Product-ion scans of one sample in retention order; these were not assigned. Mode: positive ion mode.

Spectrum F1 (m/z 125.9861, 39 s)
84.960 100
109.031 5
82.075 5
90.947 5

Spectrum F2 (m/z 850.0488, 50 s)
808.002 100
809.007 35
675.978 13
245.936 12
850.056 9
246.921 8
299.927 5
401.946 5
227.924 5
543.963 5

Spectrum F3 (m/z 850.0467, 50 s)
807.995 100
809.002 31
850.046 17
228.912 16
675.978 15
248.923 11
229.918 9
583.965 8
441.996 8
543.948 8

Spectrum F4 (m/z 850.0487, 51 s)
807.998 100
809.004 16
246.922 13
245.934 10
563.960 6
411.950 6
272.197 5
226.936 5
796.912 5
543.967 5

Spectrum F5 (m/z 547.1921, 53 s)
337.104 100
338.110 20
233.085 12
337.052 7
400.080 5
131.000 5
519.104 4
362.929 4
160.995 4
403.750 4

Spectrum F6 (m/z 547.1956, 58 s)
337.106 100
338.110 28
327.198 11
335.736 11
337.173 9
437.488 9
537.004 9
306.949 7
261.006 7
174.963 7

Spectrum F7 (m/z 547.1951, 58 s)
337.103 100
338.114 21
233.079 19
339.110 8
389.095 8
158.976 7
414.882 7
220.969 6
291.926 6
267.051 6

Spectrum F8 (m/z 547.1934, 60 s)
337.104 100
233.077 21
197.010 12
338.099 10
267.024 7
234.082 7
324.980 7
400.961 7
430.957 6
105.036 6

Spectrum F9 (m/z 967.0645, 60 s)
922.017 100
923.029 35
246.922 28
227.926 26
782.819 24
232.927 19
167.941 19
265.941 19
329.000 18
808.417 16

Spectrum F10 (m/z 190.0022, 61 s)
84.959 100
145.017 19
125.984 14
163.027 11
135.055 9
143.996 9
164.985 8
88.955 8
179.028 8
143.137 8

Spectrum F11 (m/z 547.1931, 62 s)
337.103 100
338.112 12
233.080 11
218.990 8
308.843 8
438.219 8
131.002 6
338.076 6
359.836 6
451.497 6

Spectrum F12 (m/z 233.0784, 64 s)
233.081 100
84.960 30
162.970 16
162.012 14
125.986 14
143.999 11
163.031 8
105.035 7
131.087 6
181.040 5

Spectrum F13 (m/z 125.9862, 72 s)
84.960 100
109.025 15
102.971 7
97.991 4

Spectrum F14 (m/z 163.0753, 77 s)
84.959 100
163.074 88
105.033 48
102.970 34
136.953 15
145.019 11
77.040 11
118.939 11
134.986 10
127.078 10

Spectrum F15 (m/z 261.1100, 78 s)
261.108 100
139.035 15
190.998 15
142.960 14
143.006 14
121.930 13
190.959 13
182.973 12
209.010 12
155.118 11

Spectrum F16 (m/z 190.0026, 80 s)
84.958 100
180.979 15
164.978 13
123.121 12
87.943 11
178.962 11
78.969 9
105.033 9
162.967 9
86.095 9

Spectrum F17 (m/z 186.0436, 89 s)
84.960 100
143.965 21
118.941 17
97.968 16
115.042 14
100.038 13
161.966 12
119.975 11
157.991 11
143.028 10

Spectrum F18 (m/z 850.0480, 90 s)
808.005 100
809.010 20
675.983 13
245.936 12
228.913 11
850.040 9
319.934 9
563.960 9
216.953 7
246.923 7

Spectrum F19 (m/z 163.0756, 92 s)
84.959 100
105.033 68
163.073 62
102.969 21
116.950 8
104.926 7
118.044 7
100.967 7
112.028 7
153.014 7

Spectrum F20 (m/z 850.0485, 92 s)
808.004 100
808.994 21
850.049 13
227.928 10
563.973 10
431.948 9
175.988 8
807.807 7
232.991 6
411.939 6

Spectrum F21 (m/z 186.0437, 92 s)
84.959 100
125.987 32
136.993 14
115.045 14
171.101 13
129.083 13
127.081 12
83.051 12
163.026 12
169.088 10

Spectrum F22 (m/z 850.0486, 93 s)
808.001 100
808.997 25
245.941 24
850.056 20
675.981 15
359.947 14
543.965 11
246.922 11
262.973 9
173.994 9

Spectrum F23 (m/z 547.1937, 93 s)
337.103 100
233.078 20
338.117 17
339.110 8
331.799 8
433.939 7
191.026 7
339.228 6
215.903 6
511.177 6

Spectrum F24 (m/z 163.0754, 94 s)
84.959 100
105.032 73
163.078 65
106.030 8
78.917 7
85.960 7
77.037 7
123.981 7
145.019 7
122.021 6

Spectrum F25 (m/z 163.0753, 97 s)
84.959 100
163.073 65
105.032 53
119.976 12
102.968 11
105.972 8
136.957 7
87.036 7
120.978 7
85.962 6

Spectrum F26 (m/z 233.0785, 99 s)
233.082 100
84.959 35
181.035 13
179.025 12
187.082 11
105.030 10
125.978 9
193.002 9
211.019 8
165.010 8

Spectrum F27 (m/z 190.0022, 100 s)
84.959 100
125.984 34
144.959 19
145.014 18
180.978 16
169.065 15
178.996 15
131.006 14
129.050 13
163.033 13

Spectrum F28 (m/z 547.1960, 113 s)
337.109 100
233.079 14
338.109 11
179.006 10
389.781 10
404.399 9
503.073 8
202.945 8
350.012 8
339.111 8

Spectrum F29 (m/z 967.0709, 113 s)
922.012 100
923.022 23
247.931 16
789.996 11
677.964 10
407.025 9
497.412 9
458.397 9
245.932 9
229.911 8

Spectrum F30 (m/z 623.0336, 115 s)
623.034 100
393.972 63
246.920 53
165.941 47
558.024 43
476.003 38
225.928 37
245.938 37
540.000 36
229.921 35

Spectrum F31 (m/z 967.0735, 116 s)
922.009 100
922.998 22
677.978 18
295.995 14
245.935 14
321.938 10
555.823 10
657.787 9
790.023 9
512.278 9

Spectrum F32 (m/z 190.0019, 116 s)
84.958 100
125.985 20
162.004 14
97.022 12
120.986 11
142.958 10
161.012 10
180.979 9
163.970 8
119.004 8

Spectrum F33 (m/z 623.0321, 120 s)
623.035 100
393.978 71
540.005 58
413.975 49
243.942 42
331.956 40
309.954 38
558.024 37
212.915 37
204.974 36

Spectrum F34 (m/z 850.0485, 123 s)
808.003 100
809.009 45
675.974 26
850.050 19
695.993 15
245.941 12
227.925 11
161.030 10
243.938 10
543.961 9

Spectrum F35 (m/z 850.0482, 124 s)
808.003 100
808.994 27
212.913 18
248.915 13
227.926 11
850.058 10
431.919 10
408.994 9
675.966 9
299.936 8

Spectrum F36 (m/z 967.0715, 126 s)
922.010 100
188.963 16
229.923 15
512.567 14
321.927 14
532.902 12
923.023 12
305.047 11
322.882 11
196.923 11

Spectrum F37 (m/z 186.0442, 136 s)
84.960 100
114.957 31
161.970 28
159.968 12
143.999 10
135.977 10
115.979 8
141.093 8
100.983 8
86.958 8

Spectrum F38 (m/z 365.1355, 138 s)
365.139 100
200.983 8
163.078 7
276.960 7
261.997 6
110.975 6
148.992 6
225.003 6
230.942 6
277.012 6

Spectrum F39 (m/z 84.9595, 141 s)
84.959 100
84.088 14
84.044 13
84.116 5

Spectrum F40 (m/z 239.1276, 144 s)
163.077 100
105.032 39
179.922 17
204.149 15
84.080 14
136.966 14
76.957 13
152.933 13
84.958 12
106.036 11

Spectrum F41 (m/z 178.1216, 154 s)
178.118 100
119.051 41
149.016 22
84.963 22
105.036 21
97.077 18
130.019 15
83.087 14
131.008 12
82.980 11

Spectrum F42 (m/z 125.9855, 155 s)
84.960 100
93.019 17
100.027 12
125.987 10
120.982 9
110.063 7

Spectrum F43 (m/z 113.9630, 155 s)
90.949 100
113.965 68
90.932 43
97.065 38

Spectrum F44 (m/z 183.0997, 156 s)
183.099 100
141.958 82
113.963 58
159.969 46
84.958 37
97.968 37
123.081 22
177.978 20
159.017 18
131.976 14

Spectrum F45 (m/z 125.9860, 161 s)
84.959 100
97.068 14
108.046 14
93.025 13
115.962 13
120.979 10
113.026 10
105.025 9
123.088 8
83.074 8

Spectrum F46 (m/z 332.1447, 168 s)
149.059 100
332.141 23
105.033 11
288.157 10
245.108 9
231.053 8
150.063 7

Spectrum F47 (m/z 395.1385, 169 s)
395.138 100
204.048 21
117.058 15
147.068 14
272.060 13
124.088 13
99.043 11
174.089 10
192.103 8
190.089 8

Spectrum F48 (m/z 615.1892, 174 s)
337.107 100
613.345 24
326.239 18
247.933 17
453.543 17
297.028 16
105.032 15
265.942 15
222.871 14
124.993 14

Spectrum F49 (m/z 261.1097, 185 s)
123.080 100
141.001 96
197.008 58
137.097 57
105.032 55
239.075 51
201.046 49
149.014 46
216.997 46
209.105 42

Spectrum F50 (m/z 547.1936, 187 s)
337.106 100
233.076 16
338.108 14

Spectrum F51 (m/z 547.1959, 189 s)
337.103 100
233.076 17
338.108 13
197.011 7
327.050 7
526.502 7
431.280 6
133.968 6
329.050 6
143.074 6

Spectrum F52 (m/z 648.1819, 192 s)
337.106 100
333.063 55
338.111 24
335.061 16
334.058 4

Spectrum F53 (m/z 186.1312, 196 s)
84.959 100
181.126 33
163.115 31
164.119 19
164.058 18
127.095 17
134.978 17
80.050 16
79.011 16
156.080 15

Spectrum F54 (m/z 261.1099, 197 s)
261.110 100
161.012 15
157.085 13
191.095 13
241.106 12
187.028 11
213.061 11
259.085 11
143.072 10
214.091 10

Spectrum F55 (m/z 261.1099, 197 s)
261.113 100
200.100 22
130.934 16
191.091 16
163.071 15
152.991 14
116.004 13
178.997 13
183.081 13
192.918 13

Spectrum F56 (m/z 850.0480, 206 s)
808.001 100
809.008 22
227.924 20
212.915 18
245.933 14
675.984 14
210.916 12
228.914 10
543.955 9
236.961 7

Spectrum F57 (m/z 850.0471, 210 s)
807.998 100
809.003 16
675.981 15
850.051 11
218.948 9
245.935 9
295.932 8
319.937 7
339.936 7
154.999 7

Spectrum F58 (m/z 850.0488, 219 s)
808.002 100
676.011 17
808.990 17
850.051 14
248.911 11
245.938 11
246.917 10
227.931 8
208.965 8
185.950 7

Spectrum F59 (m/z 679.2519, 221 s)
365.141 100
337.107 43
366.140 30
337.067 8
363.172 8
260.791 7
189.042 7
363.957 7
223.088 6
234.975 6

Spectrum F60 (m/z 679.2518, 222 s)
365.136 100
337.106 63
366.139 35
197.021 10
222.014 9
175.027 9
402.833 9
638.295 9
423.147 8
383.144 8

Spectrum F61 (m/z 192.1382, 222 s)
192.137 100
119.049 63
135.045 28
164.063 16
144.973 12
167.985 10
170.967 9
140.897 8
133.959 8
151.932 8

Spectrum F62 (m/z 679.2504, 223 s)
365.136 100
337.106 66
366.138 23
215.010 10
391.086 9
588.094 9
136.920 8
223.067 8
239.122 8
179.004 7

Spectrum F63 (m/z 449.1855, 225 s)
449.190 100
278.138 33
326.099 32
337.110 27
197.013 22
204.044 22
120.042 21
134.061 21
175.028 20
186.036 19

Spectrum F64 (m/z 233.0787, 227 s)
233.080 100
105.035 24
197.009 17
84.958 14
83.014 7
151.978 7
77.041 7
186.934 7
143.002 6
97.065 6

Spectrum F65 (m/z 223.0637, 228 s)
223.064 100
209.010 98
207.030 96
191.000 55
192.004 29
105.034 17
196.974 16
210.010 15
193.000 14
164.984 14

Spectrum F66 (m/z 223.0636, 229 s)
223.065 100
207.032 79
209.011 49
191.001 46
192.000 17
189.021 16
105.034 14
169.034 13
164.986 11
119.001 9

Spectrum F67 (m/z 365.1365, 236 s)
365.139 100
139.004 8
197.136 6
163.150 6
243.096 6
256.971 5
363.194 5
320.253 5
193.036 5
249.006 5

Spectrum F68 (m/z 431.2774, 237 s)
143.086 100
305.089 78
118.082 76
226.988 73
314.196 69
344.134 65
222.905 62
149.064 60
84.958 57
197.012 57

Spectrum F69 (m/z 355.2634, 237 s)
355.268 100
185.134 33
133.069 27
221.155 21
353.161 21
145.101 21
213.176 18
118.083 17
135.082 15
254.204 14

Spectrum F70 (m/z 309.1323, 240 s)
309.134 100
307.194 16
249.152 16
111.078 12
175.116 12
266.893 12
214.160 12
95.079 12
242.049 11
289.121 11

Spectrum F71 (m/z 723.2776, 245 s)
409.164 100
410.167 22
337.106 11

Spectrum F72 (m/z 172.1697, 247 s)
172.171 100
131.928 12
167.953 10
149.940 10
100.990 8
79.055 8
86.094 8
88.076 8
129.974 7
132.001 7

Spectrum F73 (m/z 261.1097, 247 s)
261.112 100
115.939 14
159.082 13
184.965 13
125.031 12
208.033 12
167.026 12
220.122 12
246.017 12
151.028 11

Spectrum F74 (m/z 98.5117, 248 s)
87.004 100
96.012 41
94.029 12
95.011 11
81.065 10

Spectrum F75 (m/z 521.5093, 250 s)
507.493 100
451.490 72
498.485 38
498.984 32
468.491 30
368.134 27
342.901 26
395.985 25
188.922 24
442.988 24

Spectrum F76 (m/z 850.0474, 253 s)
808.007 100
809.003 12
228.909 12
810.005 12
297.929 9
245.935 8
629.069 8
248.920 8
569.916 8
620.924 8

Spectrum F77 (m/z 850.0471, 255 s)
808.005 100
809.015 21
563.964 20
245.935 17
227.927 15
412.937 13
165.943 12
452.895 12
185.947 12
850.046 12

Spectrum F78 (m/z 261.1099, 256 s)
261.110 100
221.091 16
215.030 13
159.971 11
84.960 10
213.066 10
118.859 10
187.062 10
175.062 10
193.034 9

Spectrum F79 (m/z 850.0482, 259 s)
808.002 100
227.925 20
809.001 14
850.038 11
483.823 9
414.934 9
236.950 9
143.015 8
481.858 8
132.993 8

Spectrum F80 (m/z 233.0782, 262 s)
233.082 100
115.079 14
125.992 14
195.052 13
100.968 12
146.999 12
162.043 11
180.005 11
198.029 11
215.020 11

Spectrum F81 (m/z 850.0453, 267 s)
808.008 100
675.979 45
808.998 18
245.935 18
210.915 11
161.036 10
246.947 10
452.953 10
694.001 10
523.957 9

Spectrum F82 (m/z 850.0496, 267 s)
807.998 100
675.984 23
808.994 18
212.916 11
299.927 11
850.048 10
160.991 8
246.977 8
248.915 7
431.951 7

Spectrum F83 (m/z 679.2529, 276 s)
365.139 100
337.103 65
338.105 32
416.238 18
395.232 14
481.012 14
413.238 14
419.040 14
233.080 13
428.119 12

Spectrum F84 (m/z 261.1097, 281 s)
261.112 100
105.033 20
203.029 19
81.077 17
149.012 14
234.939 14
225.822 12
236.882 12
239.011 12
141.018 10

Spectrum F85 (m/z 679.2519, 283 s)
365.135 100
337.102 42
366.141 25
338.108 14
367.150 5

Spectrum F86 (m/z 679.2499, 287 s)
365.136 100
337.105 70
366.141 20
338.108 13
168.003 6
388.065 6
272.868 6
506.262 6
101.064 6
631.102 6

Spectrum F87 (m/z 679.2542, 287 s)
365.137 100
337.105 73
366.136 28
338.110 9
661.374 8
336.998 7
261.001 6
304.127 6
182.986 6
250.061 6

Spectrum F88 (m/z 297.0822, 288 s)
267.002 100
283.036 60
265.022 36
254.286 29
179.049 29
206.011 29
244.063 29
250.051 29
248.994 28
177.129 27

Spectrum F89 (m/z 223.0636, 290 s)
223.063 100
207.031 75
191.000 37
208.030 34
209.012 24
178.963 19
107.047 15
210.015 14
124.092 14
161.015 14

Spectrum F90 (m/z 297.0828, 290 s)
281.050 100
225.041 91
283.029 86
248.988 70
265.019 59
266.999 58
207.031 48
268.005 46
191.006 40
133.100 35

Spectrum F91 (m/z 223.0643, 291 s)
223.063 100
207.032 39
209.013 34
191.001 26
175.978 16
210.009 15
164.984 14
208.034 13
159.007 12
194.012 12

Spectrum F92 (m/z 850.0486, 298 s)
808.007 100
809.000 17
245.938 10
212.917 10
175.986 7
173.991 6
635.975 6
407.066 5
227.922 5
655.986 5

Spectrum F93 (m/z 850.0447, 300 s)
808.005 100
850.045 18
808.999 16
225.927 10
563.986 9
236.962 9
245.945 9
227.928 8
246.917 8
675.984 8

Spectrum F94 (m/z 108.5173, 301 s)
87.004 100
96.009 52
105.013 18
78.000 18
80.006 9
99.928 8
79.056 6

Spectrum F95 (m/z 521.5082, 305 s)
451.490 100
507.502 37
337.106 30
332.096 22
395.479 20
368.453 19
480.496 18
185.945 17
347.987 17
393.213 17

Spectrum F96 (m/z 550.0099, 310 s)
337.105 100
115.961 77
133.969 43
247.933 30
338.106 23
451.495 22
536.997 21
527.998 21
113.965 20
519.000 17

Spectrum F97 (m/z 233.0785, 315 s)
233.081 100
179.109 70
200.102 22
220.139 20
208.995 18
168.957 17
116.961 17
137.966 16
97.987 16
157.016 16

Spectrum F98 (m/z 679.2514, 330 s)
365.136 100
337.104 37
366.142 13
338.110 6

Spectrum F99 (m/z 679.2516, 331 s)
365.134 100
337.106 42
366.140 18
338.107 6

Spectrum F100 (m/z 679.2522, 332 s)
365.136 100
337.106 39
366.141 26
338.112 8

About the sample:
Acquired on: maXis
This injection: run type: blank
Study: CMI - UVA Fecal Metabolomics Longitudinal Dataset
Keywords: CMI, GNPS, Fecal, Metabolomics
